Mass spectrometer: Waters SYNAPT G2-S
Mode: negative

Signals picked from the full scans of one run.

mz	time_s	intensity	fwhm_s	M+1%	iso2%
526.245	467	3.4e2	7	-	-
320.035	467	3.1e2	15	-	-
199.996	468	2.9e3	83	-	-
328.158	468	1.6e3	8	27	-
333.006	468	1.5e3	98	-	-
364.182	468	5.8e2	7	-	-
386.162	468	4.1e2	7	-	-
724.255	468	4.1e2	14	-	-
438.956	468	3.4e2	11	-	-
792.383	468	3.4e2	10	-	-
351.179	469	3.9e3	5	17	-
954.432	469	5.0e2	25	-	-
279.196	469	5.0e2	6	-	-
249.083	469	3.6e2	9	-	-
551.041	469	3.1e2	28	-	-
401.156	470	9.5e2	6	-	-
394.168	471	3.8e2	8	-	-
334.009	471	3.1e2	66	-	-
313.237	472	2.2e3	5	-	-
498.285	474	1.6e3	12	32	-
390.139	474	1.1e3	10	-	-
311.221	475	7.0e2	12	-	-
341.152	475	3.8e2	14	-	-
185.118	475	3.7e2	8	-	-
357.226	475	3.3e2	11	-	-
335.184	476	5.4e3	4	22	-
464.100	476	8.6e2	10	28	-
345.131	476	5.4e2	9	-	-
317.142	476	3.1e2	11	-	-
304.158	477	5.4e2	13	-	-
300.123	477	4.6e2	6	-	-
225.076	477	4.0e2	6	-	-
265.009	477	3.6e2	11	-	-
233.117	477	3.4e2	10	-	-
387.092	478	4.3e3	7	23	12
412.138	478	4.0e3	13	21	7
689.308	478	1.8e3	8	43	16
711.289	478	1.6e3	9	42	15
446.076	478	7.1e2	6	-	-
474.108	478	5.4e2	7	37	-
